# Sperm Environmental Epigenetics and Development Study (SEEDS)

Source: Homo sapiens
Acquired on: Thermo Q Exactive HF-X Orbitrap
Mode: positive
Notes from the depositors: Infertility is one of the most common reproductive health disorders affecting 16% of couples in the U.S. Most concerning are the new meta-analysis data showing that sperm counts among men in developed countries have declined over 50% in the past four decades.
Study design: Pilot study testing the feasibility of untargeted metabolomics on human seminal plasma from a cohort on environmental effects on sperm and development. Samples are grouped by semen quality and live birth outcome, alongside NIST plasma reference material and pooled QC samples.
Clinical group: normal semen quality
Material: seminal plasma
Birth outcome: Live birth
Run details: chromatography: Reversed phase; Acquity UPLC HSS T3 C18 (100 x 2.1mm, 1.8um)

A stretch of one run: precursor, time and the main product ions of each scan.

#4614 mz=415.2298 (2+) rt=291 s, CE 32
    pk 70.065 12
    pk 72.081 40
    pk 84.044 12
    pk 87.055 8
    pk 110.072 10
    pk 127.087 17
    pk 141.103 8
    pk 152.071 8
    pk 185.092 18
    pk 186.124 30
    pk 222.657 10
    pk 287.178 13
    pk 336.674 38
    pk 337.178 11
    pk 393.217 100
    pk 393.719 30
    pk 403.154 9
    pk 415.232 59

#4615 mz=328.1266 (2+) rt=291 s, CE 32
    pk 72.081 29
    pk 110.071 32
    pk 130.065 100
    pk 131.069 7
    pk 225.097 7
    pk 236.066 4
    pk 253.093 21
    pk 269.597 4
    pk 368.116 5
    pk 378.682 5
    pk 434.202 6
    pk 443.204 10

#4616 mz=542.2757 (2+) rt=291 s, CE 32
    pk 84.044 12
    pk 86.097 6
    pk 110.071 55
    pk 130.050 7
    pk 147.076 5
    pk 171.149 31
    pk 199.144 12
    pk 201.123 16
    pk 243.108 5
    pk 475.755 7
    pk 489.753 9
    pk 492.747 5
    pk 533.271 14
    pk 533.773 7
    pk 542.276 100
    pk 756.359 5
    pk 841.440 7
    pk 885.407 12

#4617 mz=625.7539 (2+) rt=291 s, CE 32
    pk 110.071 80
    pk 141.102 27
    pk 169.098 22
    pk 186.124 100
    pk 214.118 35
    pk 376.163 22
    pk 379.108 24
    pk 449.197 72
    pk 449.696 25
    pk 462.207 27
    pk 559.739 27
    pk 573.235 20
    pk 573.733 47
    pk 574.232 28
    pk 594.751 51
    pk 595.254 35
    pk 617.253 88
    pk 617.748 51

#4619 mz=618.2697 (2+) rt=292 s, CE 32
    pk 110.071 14
    pk 186.124 5
    pk 338.652 6
    pk 347.165 18
    pk 347.666 5
    pk 351.136 2
    pk 363.135 4
    pk 368.177 13
    pk 432.702 3
    pk 551.756 2
    pk 565.750 6
    pk 566.250 3
    pk 603.274 4
    pk 609.266 13
    pk 609.760 14
    pk 610.249 3
    pk 618.270 100
    pk 693.323 4

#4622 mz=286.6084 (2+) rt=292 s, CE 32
    pk 88.040 12
    pk 110.072 44
    pk 130.066 100
    pk 131.069 9
    pk 159.092 18
    pk 170.059 15
    pk 188.070 44
    pk 206.092 38
    pk 225.099 12
    pk 225.624 8
    pk 233.597 13
    pk 246.086 20
    pk 253.093 39
    pk 254.601 12
    pk 255.095 12
    pk 263.606 49
    pk 264.105 12
    pk 274.117 10

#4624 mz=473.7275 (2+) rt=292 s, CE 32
    pk 72.081 57
    pk 84.045 29
    pk 84.081 19
    pk 101.071 15
    pk 102.055 34
    pk 118.086 18
    pk 124.039 21
    pk 129.102 59
    pk 141.066 69
    pk 159.077 100
    pk 187.072 72
    pk 239.149 22
    pk 240.134 28
    pk 355.160 17
    pk 361.208 25
    pk 380.695 25
    pk 489.272 17
    pk 760.383 38

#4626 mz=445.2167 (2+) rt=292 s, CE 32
    pk 72.081 100
    pk 84.044 35
    pk 84.081 20
    pk 101.071 12
    pk 102.055 21
    pk 118.086 21
    pk 129.102 68
    pk 181.062 14
    pk 226.119 11
    pk 239.151 18
    pk 240.134 23
    pk 337.150 24
    pk 355.161 63
    pk 361.208 22
    pk 383.157 14
    pk 471.258 14
    pk 472.242 16
    pk 489.267 22

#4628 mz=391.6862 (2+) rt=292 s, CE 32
    pk 72.081 48
    pk 84.044 9
    pk 84.081 13
    pk 101.071 9
    pk 110.071 7
    pk 118.086 5
    pk 129.103 19
    pk 136.076 8
    pk 149.024 11
    pk 182.081 6
    pk 239.150 7
    pk 240.134 9
    pk 272.126 5
    pk 334.172 6
    pk 342.151 16
    pk 355.175 7
    pk 383.170 11
    pk 391.687 100

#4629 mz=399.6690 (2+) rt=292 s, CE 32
    pk 72.081 98
    pk 87.055 19
    pk 110.072 100
    pk 127.086 26
    pk 141.102 20
    pk 152.071 13
    pk 169.098 14
    pk 186.124 68
    pk 201.122 14
    pk 328.839 11
    pk 378.685 14
    pk 382.511 14
    pk 388.512 19
    pk 426.222 12
    pk 443.214 30
    pk 443.707 12
    pk 492.739 37
    pk 493.234 18

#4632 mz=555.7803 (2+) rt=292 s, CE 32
    pk 84.081 6
    pk 88.039 7
    pk 110.071 40
    pk 127.087 16
    pk 129.102 7
    pk 141.102 22
    pk 156.077 38
    pk 169.097 20
    pk 186.124 100
    pk 187.129 6
    pk 201.123 8
    pk 214.118 35
    pk 229.118 8
    pk 449.225 10
    pk 669.332 7
    pk 798.377 11
    pk 897.443 19
    pk 898.445 7

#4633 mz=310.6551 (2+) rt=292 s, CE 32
    pk 72.081 13
    pk 84.044 18
    pk 84.081 66
    pk 88.039 16
    pk 101.071 22
    pk 120.081 100
    pk 129.102 47
    pk 134.044 22
    pk 146.097 53
    pk 203.118 26
    pk 212.104 23
    pk 231.114 25
    pk 235.624 29
    pk 253.145 20
    pk 288.160 11
    pk 302.148 20
    pk 310.654 67
    pk 473.236 14

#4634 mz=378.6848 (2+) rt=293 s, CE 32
    pk 72.081 42
    pk 84.081 7
    pk 110.071 100
    pk 129.102 11
    pk 156.077 13
    pk 186.124 9
    pk 239.151 17
    pk 312.166 39
    pk 312.667 7
    pk 326.165 22
    pk 335.167 12
    pk 367.491 9
    pk 369.680 29
    pk 370.176 8
    pk 378.686 80
    pk 461.199 9
    pk 486.265 8
    pk 514.260 15

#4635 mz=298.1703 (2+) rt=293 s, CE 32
    pk 110.071 9
    pk 234.156 5
    pk 243.159 7
    pk 257.156 4
    pk 266.021 7
    pk 266.163 12
    pk 266.660 4
    pk 275.168 16
    pk 281.051 13
    pk 282.052 20
    pk 283.034 5
    pk 284.031 17
    pk 289.164 5
    pk 298.170 29
    pk 300.062 100
    pk 301.060 16

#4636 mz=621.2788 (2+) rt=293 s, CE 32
    pk 86.097 9
    pk 98.097 12
    pk 110.071 36
    pk 129.102 20
    pk 136.076 7
    pk 156.077 9
    pk 186.124 13
    pk 213.124 10
    pk 241.118 11
    pk 606.282 27
    pk 606.611 28
    pk 606.954 13
    pk 607.277 9
    pk 612.267 9
    pk 612.769 14
    pk 613.260 7
    pk 621.277 100
    pk 809.351 8

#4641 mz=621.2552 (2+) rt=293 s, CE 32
    pk 86.097 22
    pk 98.096 32
    pk 101.071 22
    pk 110.072 100
    pk 129.102 49
    pk 136.076 17
    pk 156.077 16
    pk 186.125 20
    pk 213.124 33
    pk 241.120 33
    pk 600.594 18
    pk 606.281 88
    pk 606.613 81
    pk 606.942 45
    pk 612.762 19
    pk 788.845 20
    pk 789.353 22
    pk 808.837 18

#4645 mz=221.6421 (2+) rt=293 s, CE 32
    pk 70.065 68
    pk 84.959 13
    pk 86.027 7
    pk 86.096 22
    pk 104.107 16
    pk 116.071 100
    pk 140.989 8
    pk 154.654 8
    pk 161.962 16
    pk 176.083 11
    pk 197.104 87
    pk 198.105 8
    pk 207.964 11
    pk 214.130 80
    pk 299.220 22
    pk 302.763 8
    pk 390.354 8

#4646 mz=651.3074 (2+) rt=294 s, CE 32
    pk 97.641 14
    pk 101.071 25
    pk 110.071 100
    pk 121.627 16
    pk 129.103 45
    pk 136.076 25
    pk 156.075 22
    pk 156.102 19
    pk 182.081 23
    pk 239.151 23
    pk 641.801 23
    pk 765.357 20

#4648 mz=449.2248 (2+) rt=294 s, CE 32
    pk 72.081 57
    pk 102.055 6
    pk 110.071 40
    pk 156.077 39
    pk 183.113 5
    pk 201.124 16
    pk 229.118 11
    pk 239.151 4
    pk 267.109 4
    pk 335.169 12
    pk 399.689 4
    pk 426.222 5
    pk 449.225 100
    pk 532.273 4
    pk 669.331 7
    pk 714.383 4
    pk 742.375 7
    pk 798.373 4

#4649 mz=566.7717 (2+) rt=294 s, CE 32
    pk 110.071 10
    pk 127.087 2
    pk 141.102 2
    pk 156.076 4
    pk 169.098 2
    pk 178.059 2
    pk 186.124 11
    pk 214.119 5
    pk 433.720 5
    pk 464.221 2
    pk 475.238 2
    pk 489.240 3
    pk 489.731 4
    pk 498.242 42
    pk 498.742 16
    pk 558.258 5
    pk 566.772 100
    pk 973.494 2

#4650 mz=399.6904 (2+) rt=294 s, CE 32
    pk 72.081 36
    pk 102.055 12
    pk 110.071 100
    pk 127.087 10
    pk 156.077 49
    pk 183.113 15
    pk 186.125 25
    pk 201.124 11
    pk 241.129 8
    pk 267.107 8
    pk 335.169 12
    pk 388.515 11
    pk 390.683 35
    pk 391.184 12
    pk 399.691 85
    pk 443.204 16
    pk 492.741 22
    pk 643.294 9

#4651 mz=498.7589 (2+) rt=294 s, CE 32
    pk 70.065 5
    pk 72.081 81
    pk 110.071 27
    pk 156.077 33
    pk 171.149 47
    pk 183.114 5
    pk 199.144 17
    pk 201.123 7
    pk 399.692 6
    pk 449.225 13
    pk 498.759 100
    pk 609.808 6
    pk 661.315 6
    pk 669.334 9
    pk 798.375 23
    pk 799.370 6
    pk 841.444 6
    pk 897.445 5

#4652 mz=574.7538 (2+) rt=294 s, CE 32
    pk 110.071 19
    pk 156.077 8
    pk 338.653 10
    pk 347.165 34
    pk 347.666 8
    pk 359.663 5
    pk 363.135 5
    pk 368.176 26
    pk 368.676 8
    pk 396.151 7
    pk 432.699 7
    pk 497.219 8
    pk 497.719 5
    pk 506.224 16
    pk 506.726 5
    pk 565.749 10
    pk 566.243 14
    pk 574.754 100

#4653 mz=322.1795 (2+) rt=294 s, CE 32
    pk 70.065 9
    pk 84.044 7
    pk 86.096 10
    pk 112.087 6
    pk 166.114 6
    pk 175.119 6
    pk 222.656 14
    pk 234.637 6
    pk 243.643 56
    pk 244.143 10
    pk 291.673 6
    pk 300.106 4
    pk 300.185 100
    pk 300.686 27
    pk 308.052 5

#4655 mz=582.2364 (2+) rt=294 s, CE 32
    pk 110.071 80
    pk 112.087 32
    pk 127.087 18
    pk 141.102 24
    pk 156.077 37
    pk 169.097 20
    pk 186.124 100
    pk 214.119 33
    pk 376.166 24
    pk 462.205 35
    pk 491.205 20
    pk 524.228 29
    pk 530.733 47
    pk 531.237 24
    pk 560.237 42
    pk 560.741 22
    pk 573.737 38
    pk 574.230 18

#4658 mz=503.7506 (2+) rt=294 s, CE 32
    pk 70.065 23
    pk 72.081 100
    pk 84.045 10
    pk 100.076 91
    pk 102.055 19
    pk 110.071 98
    pk 126.056 10
    pk 156.077 56
    pk 181.134 9
    pk 213.124 18
    pk 310.177 27
    pk 407.225 11
    pk 454.215 26
    pk 454.716 11
    pk 503.752 76
    pk 808.357 25
    pk 907.429 29
    pk 908.418 13

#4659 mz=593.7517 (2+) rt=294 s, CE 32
    pk 84.045 22
    pk 84.081 36
    pk 86.096 100
    pk 110.072 72
    pk 129.103 46
    pk 186.124 22
    pk 201.123 20
    pk 555.588 74
    pk 555.921 61
    pk 556.244 37
    pk 559.734 29
    pk 584.720 25
    pk 585.230 20
    pk 665.642 20
    pk 686.963 50
    pk 687.297 59
    pk 687.628 29
    pk 832.892 23

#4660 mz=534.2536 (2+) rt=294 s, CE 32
    pk 84.045 26
    pk 84.081 46
    pk 86.097 42
    pk 110.071 100
    pk 129.103 46
    pk 156.077 25
    pk 516.191 11
    pk 607.942 16
    pk 608.273 19

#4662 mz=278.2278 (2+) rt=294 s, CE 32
    pk 84.045 40
    pk 84.080 22
    pk 110.072 24
    pk 116.072 19
    pk 120.089 17
    pk 129.139 28
    pk 149.023 37
    pk 152.071 37
    pk 157.152 100
    pk 157.654 22
    pk 186.111 45
    pk 205.988 45
    pk 232.117 55
    pk 254.606 25
    pk 264.874 24
    pk 352.207 21
    pk 353.245 29
    pk 439.193 19

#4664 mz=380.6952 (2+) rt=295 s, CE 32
    pk 70.029 39
    pk 72.081 100
    pk 84.081 22
    pk 86.097 22
    pk 101.071 17
    pk 110.072 33
    pk 118.085 21
    pk 129.102 64
    pk 173.056 22
    pk 226.118 43
    pk 239.153 26
    pk 240.137 18
    pk 294.669 17
    pk 361.210 21
    pk 471.259 19
    pk 472.245 25
    pk 489.271 19
    pk 652.090 17

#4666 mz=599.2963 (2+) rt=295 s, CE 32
    pk 110.072 51
    pk 126.056 12
    pk 129.102 15
    pk 138.057 10
    pk 141.103 10
    pk 144.066 11
    pk 186.125 51
    pk 201.125 11
    pk 204.087 10
    pk 214.118 19
    pk 274.094 10
    pk 570.821 17
    pk 590.290 12
    pk 590.784 9
    pk 599.298 100
    pk 672.367 20
    pk 984.472 19
    pk 1140.619 11

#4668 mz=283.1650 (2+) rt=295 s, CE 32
    pk 110.071 39
    pk 156.077 9
    pk 205.151 14
    pk 219.149 34
    pk 219.649 13
    pk 228.154 39
    pk 228.654 12
    pk 237.160 13
    pk 242.152 10
    pk 251.157 52
    pk 251.656 21
    pk 260.162 84
    pk 260.664 27
    pk 274.160 26
    pk 283.165 100
    pk 285.010 11
    pk 301.058 9
    pk 410.254 9

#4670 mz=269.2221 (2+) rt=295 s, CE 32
    pk 58.065 22
    pk 81.070 100
    pk 84.081 32
    pk 98.097 14
    pk 99.080 75
    pk 112.112 66
    pk 129.139 23
    pk 202.668 27
    pk 209.079 14
    pk 210.087 29
    pk 211.180 24
    pk 221.154 15
    pk 251.704 15
    pk 260.216 18
    pk 260.712 25
    pk 269.221 74
    pk 293.221 17
    pk 421.353 23

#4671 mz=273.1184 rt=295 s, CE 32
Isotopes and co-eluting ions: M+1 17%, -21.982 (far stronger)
    pk 158.018 1
    pk 160.034 2
    pk 202.911 3
    pk 216.049 2
    pk 216.891 1
    pk 218.868 1
    pk 230.907 1
    pk 240.891 1
    pk 255.105 1
    pk 258.900 3
    pk 273.118 100

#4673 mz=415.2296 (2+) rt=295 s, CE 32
    pk 70.065 14
    pk 72.080 5
    pk 84.044 14
    pk 86.096 10
    pk 110.072 7
    pk 112.087 5
    pk 185.092 17
    pk 201.123 7
    pk 213.087 6
    pk 222.656 8
    pk 287.178 14
    pk 336.674 33
    pk 337.176 9
    pk 358.686 6
    pk 393.217 100
    pk 393.718 28
    pk 415.230 50
    pk 556.322 5

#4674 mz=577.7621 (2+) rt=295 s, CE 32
    pk 84.044 27
    pk 84.081 28
    pk 86.097 34
    pk 87.055 22
    pk 101.071 19
    pk 110.071 54
    pk 129.102 37
    pk 132.077 38
    pk 187.144 32
    pk 226.081 20
    pk 243.107 29
    pk 509.239 24
    pk 577.769 100
    pk 584.601 45
    pk 584.921 32
    pk 585.260 16
    pk 876.387 33
    pk 876.901 27

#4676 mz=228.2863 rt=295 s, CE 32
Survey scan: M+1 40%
    pk 70.065 9
    pk 86.096 49
    pk 116.071 100

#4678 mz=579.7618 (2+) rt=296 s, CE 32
    pk 84.044 20
    pk 84.080 23
    pk 86.096 18
    pk 101.070 20
    pk 110.071 100
    pk 120.080 21
    pk 129.102 29
    pk 231.110 12
    pk 239.111 11
    pk 257.124 13
    pk 302.797 9
    pk 484.231 11
    pk 498.238 14
    pk 548.756 16
    pk 549.256 15
    pk 557.770 97
    pk 558.270 61
    pk 579.767 21

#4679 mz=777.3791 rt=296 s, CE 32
    pk 84.045 48
    pk 86.096 51
    pk 101.071 37
    pk 103.073 35
    pk 110.072 100
    pk 123.840 42
    pk 132.077 53
    pk 159.092 43
    pk 226.082 73
    pk 243.108 90
    pk 302.800 79
    pk 358.137 45
    pk 486.195 77

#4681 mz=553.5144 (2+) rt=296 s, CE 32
    pk 84.044 23
    pk 84.081 58
    pk 86.097 52
    pk 101.071 19
    pk 110.071 92
    pk 112.112 48
    pk 129.103 27
    pk 129.139 73
    pk 136.076 15
    pk 147.076 15
    pk 173.130 15
    pk 201.124 21
    pk 203.224 100
    pk 302.778 15
    pk 615.274 48
    pk 615.598 50
    pk 615.946 29
    pk 616.257 13

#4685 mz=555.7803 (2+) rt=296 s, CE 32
    pk 84.044 16
    pk 86.096 14
    pk 110.072 46
    pk 127.087 12
    pk 130.050 10
    pk 141.102 22
    pk 156.077 35
    pk 169.096 17
    pk 186.124 100
    pk 201.123 32
    pk 214.117 26
    pk 229.118 16
    pk 547.272 10
    pk 555.782 92
    pk 669.314 14
    pk 798.368 25
    pk 897.435 40
    pk 898.445 16

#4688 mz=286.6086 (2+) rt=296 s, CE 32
    pk 51.931 13
    pk 67.230 12
    pk 78.711 13
    pk 88.039 15
    pk 110.071 56
    pk 130.065 100
    pk 146.060 16
    pk 159.092 25
    pk 170.059 19
    pk 188.071 46
    pk 206.092 19
    pk 225.100 13
    pk 253.094 46
    pk 254.600 16
    pk 263.606 49
    pk 304.126 20
    pk 365.944 14

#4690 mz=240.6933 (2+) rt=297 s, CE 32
    pk 58.065 13
    pk 72.081 8
    pk 84.081 5
    pk 112.112 9
    pk 158.125 5
    pk 165.134 11
    pk 167.131 14
    pk 174.139 8
    pk 214.170 49
    pk 214.672 16
    pk 222.683 20
    pk 223.175 100
    pk 223.677 22
    pk 231.688 28
    pk 232.186 11
    pk 240.695 9
    pk 405.313 6
    pk 423.319 9

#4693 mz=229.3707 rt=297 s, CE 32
    pk 70.065 9
    pk 86.096 47
    pk 116.071 100

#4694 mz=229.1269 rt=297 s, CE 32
    pk 70.065 8
    pk 86.097 46
    pk 116.071 100

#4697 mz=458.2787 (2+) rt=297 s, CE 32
    pk 72.081 9
    pk 84.081 42
    pk 86.097 92
    pk 110.071 15
    pk 116.070 11
    pk 129.102 62
    pk 147.112 9
    pk 204.135 30
    pk 215.139 24
    pk 229.156 11
    pk 230.159 9
    pk 240.135 11
    pk 243.133 15
    pk 315.166 14
    pk 432.242 9
    pk 458.280 100
    pk 545.334 12
    pk 673.422 17

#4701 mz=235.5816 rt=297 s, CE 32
    pk 119.073 17
    pk 172.112 10
    pk 187.072 6
    pk 190.123 100

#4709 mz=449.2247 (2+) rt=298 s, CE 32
    pk 70.066 13
    pk 72.081 46
    pk 84.045 16
    pk 84.081 22
    pk 86.097 17
    pk 110.071 56
    pk 129.103 14
    pk 156.078 24
    pk 201.124 14
    pk 229.120 6
    pk 290.145 15
    pk 310.961 6
    pk 311.154 31
    pk 311.654 8
    pk 320.156 6
    pk 443.225 15
    pk 449.225 100
    pk 669.346 7

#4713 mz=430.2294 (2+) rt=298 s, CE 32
    pk 70.065 5
    pk 72.081 100
    pk 112.087 5
    pk 115.087 4
    pk 171.149 70
    pk 172.152 4
    pk 183.113 8
    pk 199.144 24
    pk 201.123 10
    pk 229.118 5
    pk 239.150 4
    pk 416.177 5
    pk 532.272 17
    pk 661.316 40
    pk 662.316 10
    pk 760.386 6

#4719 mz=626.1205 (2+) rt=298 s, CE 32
    pk 98.097 36
    pk 110.072 54
    pk 114.055 19
    pk 129.101 15
    pk 136.074 17
    pk 147.077 9
    pk 182.082 9
    pk 213.124 34
    pk 241.118 39
    pk 253.093 12
    pk 605.276 25
    pk 605.606 14
    pk 610.948 100
    pk 611.284 89
    pk 611.618 52
    pk 611.948 20
    pk 795.862 20
    pk 796.358 20

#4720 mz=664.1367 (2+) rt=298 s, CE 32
    pk 101.071 25
    pk 110.071 100
    pk 112.087 13
    pk 129.103 89
    pk 147.078 14
    pk 156.076 14
    pk 185.162 14
    pk 212.106 14
    pk 231.114 23
    pk 240.138 13
    pk 246.946 13
    pk 262.137 16
    pk 288.150 14
    pk 359.169 16
    pk 430.666 21
    pk 620.307 74
    pk 647.294 17
    pk 655.305 17

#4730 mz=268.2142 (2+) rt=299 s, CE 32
    pk 58.065 29
    pk 72.045 39
    pk 81.070 28
    pk 84.045 21
    pk 84.081 81
    pk 98.096 34
    pk 99.080 23
    pk 110.096 17
    pk 112.112 71
    pk 115.123 16
    pk 119.599 58
    pk 128.113 100
    pk 129.139 38
    pk 209.078 64
    pk 250.698 16
    pk 259.209 25
    pk 259.703 26
    pk 268.213 40

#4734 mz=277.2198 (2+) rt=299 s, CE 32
    pk 58.065 15
    pk 72.045 30
    pk 84.044 18
    pk 84.081 58
    pk 98.097 20
    pk 110.096 12
    pk 112.112 47
    pk 119.600 44
    pk 128.113 100
    pk 129.139 40
    pk 184.180 14
    pk 185.106 17
    pk 229.238 15
    pk 231.112 56
    pk 235.169 11
    pk 259.210 29
    pk 259.706 14
    pk 268.215 32

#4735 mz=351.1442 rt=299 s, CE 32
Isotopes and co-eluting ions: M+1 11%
    pk 305.021 1
    pk 333.134 5
    pk 351.144 100

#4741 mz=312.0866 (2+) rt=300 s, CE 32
    pk 91.054 9
    pk 110.070 11
    pk 120.081 15
    pk 136.076 26
    pk 145.074 13
    pk 182.080 13
    pk 247.109 15
    pk 248.128 44
    pk 266.142 8
    pk 276.122 68
    pk 280.162 8
    pk 289.164 14
    pk 293.114 17
    pk 294.132 100
    pk 299.060 17
    pk 304.943 9
    pk 331.061 16
    pk 349.073 17

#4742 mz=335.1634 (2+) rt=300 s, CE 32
    pk 70.065 33
    pk 72.045 19
    pk 74.060 39
    pk 86.096 24
    pk 110.071 100
    pk 118.050 34
    pk 144.066 19
    pk 159.077 20
    pk 186.087 17
    pk 187.072 17
    pk 187.109 81
    pk 205.081 34
    pk 251.150 54
    pk 300.154 17
    pk 303.157 22
    pk 324.166 39
    pk 338.184 19
    pk 437.253 18

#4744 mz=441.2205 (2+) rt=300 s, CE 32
    pk 70.065 10
    pk 72.081 9
    pk 84.044 20
    pk 84.081 20
    pk 86.097 17
    pk 87.056 7
    pk 88.039 9
    pk 110.071 45
    pk 119.781 7
    pk 129.102 15
    pk 142.293 7
    pk 201.124 12
    pk 215.667 9
    pk 302.798 10
    pk 441.220 100
    pk 477.256 8
    pk 859.449 13

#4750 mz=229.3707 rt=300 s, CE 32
    pk 70.065 8
    pk 86.096 45
    pk 116.071 100

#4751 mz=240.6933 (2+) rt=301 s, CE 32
    pk 66.146 14
    pk 72.080 12
    pk 74.362 11
    pk 80.798 12
    pk 128.071 19
    pk 160.899 16
    pk 181.916 23
    pk 192.982 15
    pk 193.018 15
    pk 210.990 20
    pk 214.170 30
    pk 223.106 19
    pk 223.175 37
    pk 226.045 38
    pk 227.020 100
    pk 229.000 78
    pk 243.020 42
    pk 259.050 23

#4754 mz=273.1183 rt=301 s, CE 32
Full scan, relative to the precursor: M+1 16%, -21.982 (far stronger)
    pk 77.969 1
    pk 141.022 2
    pk 159.032 1
    pk 160.034 3
    pk 202.911 2
    pk 216.049 1
    pk 218.867 1
    pk 220.882 1
    pk 227.022 1
    pk 230.907 1
    pk 240.891 1
    pk 245.033 3
    pk 255.106 1
    pk 258.902 3
    pk 273.118 100
